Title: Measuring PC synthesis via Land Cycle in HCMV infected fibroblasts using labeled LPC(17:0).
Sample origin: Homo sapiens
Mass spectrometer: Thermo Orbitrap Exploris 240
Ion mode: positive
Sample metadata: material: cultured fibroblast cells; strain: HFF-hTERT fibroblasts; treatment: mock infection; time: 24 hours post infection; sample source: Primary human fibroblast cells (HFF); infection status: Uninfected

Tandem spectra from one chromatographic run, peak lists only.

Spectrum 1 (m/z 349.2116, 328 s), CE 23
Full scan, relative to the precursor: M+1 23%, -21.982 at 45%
W (0-5%)	77.9390,208.7751,248.1109,328.9932
VS (60-100%)	349.2115

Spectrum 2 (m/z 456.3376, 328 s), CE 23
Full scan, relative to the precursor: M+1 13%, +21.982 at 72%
W (0-5%)	72.9317,93.9780,326.2151,362.9659,388.1848
VS (60-100%)	456.3376

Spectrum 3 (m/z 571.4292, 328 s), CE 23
M (5-25%)	136.9725,152.1252,155.0989,240.2062,243.1514,253.0518,253.9752,262.9650,291.2491,385.3698,399.8592,428.2633,442.9554,455.7277
S (25-60%)	199.1254,221.1384
VS (60-100%)	133.0859,177.1121

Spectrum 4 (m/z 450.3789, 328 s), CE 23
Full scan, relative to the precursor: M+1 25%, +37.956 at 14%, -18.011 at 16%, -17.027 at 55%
VS (60-100%)	56.9178,78.8712,173.1766,180.8365,215.0362,271.1195,293.0970

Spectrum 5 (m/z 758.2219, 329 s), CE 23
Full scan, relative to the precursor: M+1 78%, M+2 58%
W (0-5%)	369.1240
M (5-25%)	149.0450,167.0558,184.0731,221.0849,225.0431,239.0952,295.1032,341.0191,758.2249
S (25-60%)	281.0509,355.0696,359.0284,415.0367,429.0886,503.1070
VS (60-100%)	299.0616

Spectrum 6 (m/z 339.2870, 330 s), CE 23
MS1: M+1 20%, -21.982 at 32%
W (0-5%)	322.3191
VS (60-100%)	339.2870

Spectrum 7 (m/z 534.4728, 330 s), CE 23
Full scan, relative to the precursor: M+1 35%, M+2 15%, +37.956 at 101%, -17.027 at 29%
VS (60-100%)	108.1385,112.0627,137.8447,235.8813,300.3041,305.1438,338.7014,434.4042

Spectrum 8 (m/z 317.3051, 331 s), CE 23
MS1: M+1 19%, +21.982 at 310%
VS (60-100%)	79.0706,130.8950,168.0743,192.9964,273.9641,296.0539,303.7603

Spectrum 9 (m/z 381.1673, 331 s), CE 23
W (0-5%)	58.0575,65.9005,123.1663,135.1453,135.9646,138.9940,202.0655
VS (60-100%)	381.1674

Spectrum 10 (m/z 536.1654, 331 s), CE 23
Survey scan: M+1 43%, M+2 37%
M (5-25%)	82.9072,100.8550,102.1046,247.0541,408.2799,455.1996
S (25-60%)	281.0508,415.0374,503.1065
VS (60-100%)	299.0615,395.3519

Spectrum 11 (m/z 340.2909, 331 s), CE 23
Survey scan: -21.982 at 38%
W (0-5%)	58.0652,88.0916,137.8421,147.1487,242.3031,258.1701,273.2114,283.2635
VS (60-100%)	340.2901

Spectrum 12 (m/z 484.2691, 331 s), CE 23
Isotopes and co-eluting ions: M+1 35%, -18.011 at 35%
M (5-25%)	59.9179,86.9754,89.0597,118.9467,121.0557,133.0856,192.8850,202.0655,387.7657,414.6891,428.2869,467.3580
VS (60-100%)	484.2741

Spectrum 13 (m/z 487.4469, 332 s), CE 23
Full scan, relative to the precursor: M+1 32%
VS (60-100%)	80.0823,106.9275,120.8862,135.9974,140.8351,208.9060,416.8781,469.1839

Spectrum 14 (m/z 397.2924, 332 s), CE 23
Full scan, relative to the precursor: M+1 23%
S (25-60%)	76.0017,134.1179,143.9068,156.0488,193.2375,254.0528,275.2960,327.8407
VS (60-100%)	57.0699,81.0698,127.1117,155.1430,380.3510

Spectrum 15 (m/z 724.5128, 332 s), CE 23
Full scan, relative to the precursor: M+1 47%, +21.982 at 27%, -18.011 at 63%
M (5-25%)	154.0571,289.2926,508.8950,583.4362
S (25-60%)	692.4849
VS (60-100%)	184.0732

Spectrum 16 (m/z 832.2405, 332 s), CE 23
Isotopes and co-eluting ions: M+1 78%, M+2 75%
M (5-25%)	221.0848,239.0951,240.2597,281.0505,416.0383,482.3564,493.8987
S (25-60%)	299.0624
VS (60-100%)	184.0733,355.0697,356.0700

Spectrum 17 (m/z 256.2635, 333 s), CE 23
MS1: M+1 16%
VS (60-100%)	256.2632

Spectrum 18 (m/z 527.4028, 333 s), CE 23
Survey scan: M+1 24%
S (25-60%)	124.1666,259.9140,264.3116,278.8441,318.3041,516.0460
VS (60-100%)	133.0858,177.1122,221.1386

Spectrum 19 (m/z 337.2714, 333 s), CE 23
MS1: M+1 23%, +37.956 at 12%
W (0-5%)	63.8927,104.9990,131.0893,144.0967,163.0918
M (5-25%)	202.0656
VS (60-100%)	337.2712

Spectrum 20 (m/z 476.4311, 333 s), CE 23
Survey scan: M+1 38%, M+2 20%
VS (60-100%)	73.0597,100.0138,120.9304,184.0726,380.2370,418.2255

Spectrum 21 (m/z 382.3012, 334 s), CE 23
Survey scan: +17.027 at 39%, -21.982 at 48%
W (0-5%)	64.0562,207.8701,364.2837
VS (60-100%)	382.3010

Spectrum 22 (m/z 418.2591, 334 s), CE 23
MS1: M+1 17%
M (5-25%)	50.9758,58.0535,97.9350,184.7937,265.1344,284.1479,324.7517
S (25-60%)	273.2212
VS (60-100%)	274.2246

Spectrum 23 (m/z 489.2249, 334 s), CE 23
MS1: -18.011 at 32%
W (0-5%)	68.9872,72.0564,79.9924,88.9780,356.9890,377.1878,397.0372,418.9974,471.4012
VS (60-100%)	489.2250

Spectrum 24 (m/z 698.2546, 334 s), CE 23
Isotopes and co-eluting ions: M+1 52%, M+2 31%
M (5-25%)	78.0848,299.0616,310.3290,347.2821,355.0671,379.9245,447.7540,450.1935
S (25-60%)	185.0770,221.0843,239.0952,295.1034,311.2945,369.1220
VS (60-100%)	184.0732

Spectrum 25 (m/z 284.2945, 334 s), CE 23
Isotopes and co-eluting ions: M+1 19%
VS (60-100%)	284.2945

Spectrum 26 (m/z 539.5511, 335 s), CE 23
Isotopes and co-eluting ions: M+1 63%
VS (60-100%)	60.9592,61.0911,69.9388,160.1673,286.0680,323.3260,427.0990,523.7527

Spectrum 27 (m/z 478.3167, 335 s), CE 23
VS (60-100%)	105.0726,120.0361,162.2015,195.8375,215.2195,230.9642,415.7044,423.6536

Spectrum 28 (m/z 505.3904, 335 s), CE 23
S (25-60%)	125.9562,128.1439
VS (60-100%)	417.0349

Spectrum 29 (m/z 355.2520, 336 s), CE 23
M (5-25%)	147.8144,257.8071,317.1108,353.2360,353.4077,355.2540
S (25-60%)	73.0467,91.0573,331.2150
VS (60-100%)	285.0098,295.1942,313.2047

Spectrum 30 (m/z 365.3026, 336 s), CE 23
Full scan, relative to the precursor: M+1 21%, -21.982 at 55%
VS (60-100%)	365.3027
